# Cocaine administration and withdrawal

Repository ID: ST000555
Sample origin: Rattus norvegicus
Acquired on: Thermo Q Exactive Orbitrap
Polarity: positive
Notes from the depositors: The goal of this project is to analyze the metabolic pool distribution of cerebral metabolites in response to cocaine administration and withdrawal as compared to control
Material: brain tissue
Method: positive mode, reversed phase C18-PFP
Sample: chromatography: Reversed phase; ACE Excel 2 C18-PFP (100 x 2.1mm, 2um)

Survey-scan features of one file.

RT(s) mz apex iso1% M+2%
43 222.0 2.4e5 - -
43 127.2 2.2e5 11 20
43 538.6 1.7e5 24 6
43 131.0 1.7e5 - -
43 93.1 1.3e7 3 -
43 111.0 1.6e6 - -
43 104.1 1.1e6 5 -
43 782.8 5.4e5 21 9
43 325.0 2.0e5 16 -
43 360.1 1.9e5 - -
43 514.9 1.7e5 18 -
43 185.0 1.1e6 9 -
43 110.3 8.1e5 - -
43 124.9 6.2e5 - -
43 157.1 5.7e5 10 -
43 203.2 4.5e5 20 -
43 684.8 3.5e5 35 9
44 116.1 3.1e7 6 -
44 230.9 8.0e5 14 2
44 207.7 4.7e5 9 -
44 457.9 2.8e5 18 -
44 176.0 1.3e5 - -
45 230.3 2.0e5 - -
45 213.8 1.3e5 - -
47 352.9 3.3e5 15 -
47 272.0 4.8e5 11 3
47 508.8 4.0e5 16 5
47 198.1 2.3e5 16 -
47 606.7 1.8e5 20 -
48 758.8 2.4e5 25 7
49 175.2 1.3e6 - -
49 602.8 3.8e5 19 6
49 486.8 2.4e5 21 7
49 522.0 5.4e5 21 6
49 504.7 3.5e5 21 4
50 176.2 6.8e5 10 -
50 306.1 1.5e5 13 4
51 255.1 2.1e6 12 2
52 150.1 9.6e5 14 21
52 135.1 1.6e5 - -
53 228.1 4.5e5 16 3
53 683.9 4.6e5 26 7
53 666.8 7.1e5 27 9
53 764.8 1.4e5 22 11
54 278.1 8.1e5 14 5
54 160.2 3.2e5 - -
54 219.2 1.6e5 18 -
55 136.1 2.4e5 12 -
56 141.1 1.7e5 10 -
56 174.1 5.2e5 12 5
56 130.7 1.6e5 - -
56 207.1 1.4e5 - -
57 784.0 7.7e5 32 10
57 209.8 3.1e5 9 -
57 234.9 1.5e6 10 1
57 234.2 2.7e5 - -
58 118.1 3.5e7 6 1
58 244.1 4.2e5 12 -
58 360.6 1.5e5 18 4
58 146.1 9.2e5 9 -
59 311.8 2.1e5 12 -
59 212.1 1.3e5 16 -
60 130.1 1.0e6 10 -
60 217.2 1.8e5 15 -
61 104.2 3.8e5 - -
61 113.1 5.1e5 - -
61 189.1 2.2e5 14 -
62 324.0 2.4e5 - -
62 245.1 1.5e5 - -
62 828.8 9.0e5 30 10
62 846.0 4.5e5 28 12
63 828.1 1.9e5 - -
63 256.2 1.6e5 15 7
64 170.1 7.8e6 9 1
64 998.0 2.3e5 36 -
64 204.2 1.3e5 - -
65 130.2 3.5e5 - -
65 91.1 2.4e5 - -
65 185.1 2.1e5 - -
65 169.1 1.4e6 - -
65 336.9 6.2e5 15 -
65 504.6 3.7e5 31 -
65 672.3 3.7e5 - -
65 176.1 1.5e5 - -
65 840.2 1.3e5 - -
66 503.8 1.4e5 - -
66 124.1 1.4e6 - -
66 504.4 2.6e5 - -
66 153.1 2.3e7 6 5
66 488.6 2.2e5 23 6
66 304.7 2.1e5 13 10
66 656.1 1.8e5 - -
67 991.8 1.6e5 - -
67 301.7 1.3e5 24 28
67 150.1 9.5e6 7 -
67 102.2 2.8e5 - -
67 198.1 1.3e5 22 -
67 297.7 2.8e5 33 30
68 149.0 1.7e6 - -
68 990.9 4.2e5 - -
68 131.1 1.7e5 - -
68 316.9 1.5e5 16 13
68 280.1 4.4e6 12 6
68 137.1 1.6e6 7 -
68 166.0 9.5e5 9 5
68 247.2 5.0e5 10 5
68 123.1 3.3e5 - -
68 114.2 7.6e5 10 -
68 230.2 2.1e5 15 -
74 739.0 3.9e5 - -
74 316.2 3.6e5 18 -
74 747.5 1.8e5 - -
74 657.9 1.7e5 16 6
75 828.6 2.4e5 38 -
75 829.3 1.4e5 - -
75 748.2 1.3e5 18 9
75 819.9 3.2e5 62 6
75 901.7 1.3e5 14 -
76 153.1 1.5e6 7 -
76 202.2 2.8e5 15 -
76 901.1 2.2e5 34 9
76 259.1 3.6e5 - -
76 982.2 1.8e5 39 -
76 900.9 1.5e5 51 13
77 124.1 5.1e5 - -
77 312.1 4.3e5 17 7
77 107.1 3.4e5 - -
77 139.0 3.2e5 7 -
77 221.1 2.5e5 20 -
77 391.0 2.0e5 21 5
77 241.2 2.7e5 14 -
77 332.1 1.4e5 20 -
77 225.1 2.2e6 12 4
77 130.1 6.8e5 - -
77 348.1 2.9e5 12 -
77 223.1 1.3e5 - -
78 147.1 2.0e5 - -
78 162.0 1.9e5 - -
78 288.8 1.8e5 16 -
79 233.2 2.4e5 21 9
79 374.1 1.8e5 - -
79 186.1 5.9e6 10 1
79 488.7 5.6e5 18 5
79 673.6 3.9e5 - -
80 429.8 9.8e5 18 5
80 185.2 3.0e5 - -
80 182.2 2.6e5 14 -
80 672.8 2.1e5 - -
80 375.0 1.6e5 - -
80 190.1 1.5e5 - -
80 245.1 1.2e6 14 3
81 326.2 1.4e5 21 -
81 118.2 6.2e5 - -
81 196.1 5.8e5 11 11
82 119.1 3.9e5 8 -
82 136.1 1.7e5 - -
82 150.9 1.4e5 - -
83 238.1 8.4e5 13 -
83 181.1 1.9e5 - -
83 386.0 1.7e5 - -
84 260.2 2.3e5 18 -
84 164.1 2.1e5 15 -
84 145.2 1.4e5 - -
85 152.1 1.4e5 - -
85 135.1 1.8e5 - -
86 268.1 2.0e5 11 -
86 468.3 1.4e5 - -
86 132.1 4.1e7 6 -
86 262.8 2.0e6 11 2
86 86.2 2.1e5 - -
86 476.7 1.5e5 15 8
87 262.0 3.2e5 - -
87 538.0 2.6e5 27 5
87 252.1 5.0e5 13 -
87 276.1 2.2e5 12 -
88 284.0 1.1e6 14 2
89 269.0 1.9e6 11 3
89 551.8 4.7e5 29 4
89 536.8 1.3e6 21 4
89 402.8 1.3e6 17 5
89 402.1 3.3e5 - -
89 135.1 2.0e7 8 1
89 399.8 1.5e6 20 -
89 265.9 9.9e5 16 -
89 399.0 1.9e5 - -
90 262.1 3.1e5 - -
90 265.2 2.4e5 - -
90 86.3 2.1e5 - -
90 132.2 4.0e7 6 -
90 262.8 1.7e6 13 -
90 191.9 1.5e5 - -
93 159.1 3.5e5 11 -
94 126.1 2.7e5 - -
94 96.0 1.6e5 - -
94 212.1 1.6e5 - -
95 294.1 4.2e6 13 2
95 180.2 5.9e5 - -
96 371.1 6.1e5 18 5
96 288.2 2.1e5 21 -
97 285.0 2.2e5 15 -
